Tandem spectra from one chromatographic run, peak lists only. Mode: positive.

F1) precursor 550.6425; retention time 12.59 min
106.9149:23 122.0908:26 133.0778:27 149.0869:24 177.1069:23 264.2648:24 265.2635:25 295.8834:37 313.1752:100 314.1788:39 510.4713:31 542.4727:27 548.6080:99 548.6812:23

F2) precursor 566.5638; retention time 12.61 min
135.1079:36 159.1286:38 236.2367:35 252.2572:68 255.1441:36 264.2673:61 265.2709:100 284.2857:40 310.3097:42 322.2723:42 325.1036:40 348.2596:42 457.3140:40 564.5976:36

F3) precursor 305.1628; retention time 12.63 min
113.0532:100 114.0528:16 120.8367:20 122.0536:15 158.0935:20 212.2291:15 219.1687:16 234.8897:20 245.0351:24 246.0951:16 248.9121:20 262.1381:19 276.1624:16 287.1573:24

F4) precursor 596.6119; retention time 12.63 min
133.0757:73 134.0806:69 174.9880:75 186.1323:100 196.9778:89 215.1229:69 221.1318:90 272.9153:90 292.1721:85 323.2941:70 330.3255:82 482.8211:68 493.2684:70 594.4585:90

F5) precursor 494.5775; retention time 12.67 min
135.0705:64 144.0742:72 156.1330:83 177.1047:97 197.1115:73 205.0815:67 217.0937:66 225.2121:73 233.2243:97 284.8955:86 429.9147:100 451.1936:89 491.3648:86 492.3399:81

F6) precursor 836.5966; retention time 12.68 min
146.9734:25 175.1217:22 184.0660:24 251.8265:20 324.8834:20 340.3029:22 747.4865:24 747.4984:23 768.5872:100 769.5878:64 775.5803:20 832.5948:24 833.6174:20 834.5128:22

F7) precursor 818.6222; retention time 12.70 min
157.0967:20 159.0980:20 184.0682:100 184.1179:21 185.0782:21 187.0723:19 191.1159:22 203.1600:22 255.2704:20 352.2798:20 448.2487:20 538.3607:21 579.3426:21 758.5100:20

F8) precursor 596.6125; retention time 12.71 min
122.0556:55 131.0793:47 133.0800:37 144.0695:42 167.0499:37 176.9433:37 231.1083:38 311.2943:100 312.3204:39 408.9406:44 433.2544:40 519.3148:50 593.3954:43 594.3506:47

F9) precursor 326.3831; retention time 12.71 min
95.0786:92 167.0987:100 181.1549:82 210.9582:77 214.1722:77 231.7530:71 256.8973:89 258.1936:68 262.0151:71 268.7272:78 274.0960:57 307.1380:51 323.1540:55 324.1937:54

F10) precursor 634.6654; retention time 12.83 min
108.0738:48 199.1187:50 226.9541:60 231.1983:50 245.1552:46 268.2945:61 270.9486:43 286.3025:57 314.3334:44 366.3638:76 387.2514:50 397.2706:100 599.0432:61 616.6385:65

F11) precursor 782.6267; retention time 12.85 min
122.0866:31 129.0843:17 184.0682:100 215.1569:18 235.1510:19 248.1645:18 304.2084:20 305.2920:19 325.3205:16 337.2666:62 339.2939:42 577.5401:19 735.5452:19 772.5944:17

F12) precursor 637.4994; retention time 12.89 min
95.0804:8 263.1920:11 268.2938:21 269.2978:18 286.3169:10 312.1750:13 313.1776:100 314.1779:28 315.1706:14 347.2882:13 366.3816:14 397.2714:57 398.2733:20 399.2687:10

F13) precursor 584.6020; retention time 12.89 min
144.0740:71 215.1455:98 226.9439:85 275.1407:83 341.2319:98 343.2157:77 350.7201:100 371.3126:74 375.1562:85 429.2831:83 476.2842:91 485.7660:72 570.8064:83 573.8383:83

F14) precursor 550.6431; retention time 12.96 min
191.1211:49 192.9103:41 263.1882:43 263.2366:41 286.0009:41 313.1769:78 314.1739:52 329.2440:38 445.8165:52 449.4154:45 463.0947:48 493.2975:40 533.4133:38 548.6146:100

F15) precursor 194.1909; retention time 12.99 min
109.0815:30 111.0394:27 121.0222:33 122.0907:30 134.0593:36 135.1058:34 147.0553:24 148.1091:33 150.1236:100 151.1245:25 155.0680:28 167.0675:27 177.0806:30 181.0770:27

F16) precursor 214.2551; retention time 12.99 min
103.0455:38 111.0268:37 169.0705:99 170.0838:39 171.0854:44 182.0930:38 184.0964:100 185.0717:36 185.1151:66 186.0837:67 187.1127:56 197.1130:45 198.1221:67 212.1365:40

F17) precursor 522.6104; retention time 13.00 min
45.9862:77 169.0175:73 188.0940:66 248.9019:71 279.1219:100 326.0248:82 326.7005:73 367.3669:68 370.2440:70 412.9612:75 431.0164:95 441.0492:63 475.1606:93 492.8693:74

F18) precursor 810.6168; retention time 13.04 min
146.9750:7 164.9938:6 183.9289:7 184.0677:100 207.9922:61 337.2052:6 337.2690:11 605.5455:17 606.5538:6 627.5280:11 742.5701:14 743.5817:9 751.5235:25 752.5411:8

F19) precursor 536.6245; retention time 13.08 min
105.9952:75 144.0743:95 178.0222:75 182.9375:73 205.1330:97 218.1799:63 278.0830:78 284.2782:86 292.1683:81 322.1535:88 352.8292:86 406.2817:97 452.2934:100 479.7782:66

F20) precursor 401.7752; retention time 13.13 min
130.9881:57 141.0146:65 167.0275:83 177.9874:57 179.0081:58 184.0705:74 188.0749:63 195.0607:58 201.0160:57 208.9861:57 237.1142:62 274.9858:63 340.1782:100 341.1807:58

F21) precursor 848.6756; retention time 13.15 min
179.0879:5 184.0679:100 185.0678:11 264.2623:5 280.2032:6 295.0620:6 335.3333:5 522.9702:5 553.4062:5 603.5082:6 605.5516:6 675.0928:5 787.5580:10 845.6229:12

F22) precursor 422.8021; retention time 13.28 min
104.1047:28 206.0713:31 294.1403:28 313.1978:62 321.2107:48 331.2123:42 339.2156:100 340.2223:37 349.8528:29 357.2345:36 358.2290:28 363.2151:40 413.3173:28 416.8041:31

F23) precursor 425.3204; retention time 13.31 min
184.0682:77 241.9732:58 244.0077:49 280.0768:53 306.1901:60 312.6962:59 324.3207:53 339.2198:100 343.2123:87 357.2419:77 371.4241:59 415.3501:53 416.3040:63 417.3158:76

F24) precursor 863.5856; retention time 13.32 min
208.0094:31 269.0695:28 270.2424:24 280.0302:32 389.3106:31 533.2759:24 538.5264:24 603.5311:100 604.5359:56 605.5444:69 656.5916:24 693.4641:25 753.4932:28 795.6222:27

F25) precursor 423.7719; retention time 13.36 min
123.1062:37 282.8874:50 285.1876:48 313.2084:49 339.2139:100 365.8433:46 367.8744:38 380.8931:41 392.7709:44 393.2303:46 404.3026:38 412.8522:48 416.3152:50 416.7340:44

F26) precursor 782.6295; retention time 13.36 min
120.0743:30 164.0087:26 184.0674:100 337.2766:42 338.2764:25 339.2873:46 345.0946:21 446.3362:33 448.1725:24 564.5545:21 643.2979:24 644.5903:20 678.1362:21 778.5687:22

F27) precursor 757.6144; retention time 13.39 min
97.0852:20 123.1083:19 184.0668:100 205.1609:21 243.9390:21 265.2741:21 337.2668:18 339.2819:23 365.2988:19 420.3093:17 452.8550:20 596.6311:22 605.5476:26 726.5622:18

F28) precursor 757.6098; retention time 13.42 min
184.0672:100 185.0634:35 196.0760:31 203.0970:38 260.2332:36 274.0227:32 274.0820:32 337.2672:39 365.2934:36 446.0176:38 549.8307:33 562.6450:38 617.5517:36 627.7585:31

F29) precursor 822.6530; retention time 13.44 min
120.0850:18 184.0685:100 185.0744:24 350.9025:19 384.9688:19 418.0503:16 478.1919:19 591.5200:16 597.8661:16 639.7544:24 724.6382:15 742.4412:15 763.5192:19 822.6525:34

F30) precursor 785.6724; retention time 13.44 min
111.0687:28 184.0676:100 267.2686:26 299.1599:25 309.1770:36 337.2594:27 338.2759:25 528.3614:30 605.5530:68 626.3044:25 685.0590:28 689.5968:33 702.7568:24 704.4456:24

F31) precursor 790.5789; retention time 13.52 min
129.9836:29 184.0681:100 185.0748:30 209.1013:29 435.7135:28 458.8709:26 459.8986:30 470.1609:30 538.8639:30 564.3705:33 605.5423:98 606.5545:40 635.1194:27 695.6143:27

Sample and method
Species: Homo sapiens
MS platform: maXis
Preparation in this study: Sputum extracted sequentially with ethyl acetate then methanol, dried, redissolved in methanol; Bruker maXis qTOF, water/acetonitrile gradient with 0.1% formic acid, positive mode data-dependent MS/MS.
Sample: clinical group: cystic fibrosis; material: sputum; extract: ethyl acetate then methanol
Project: Old Sputum Longitudinal
Tags: CF sputum
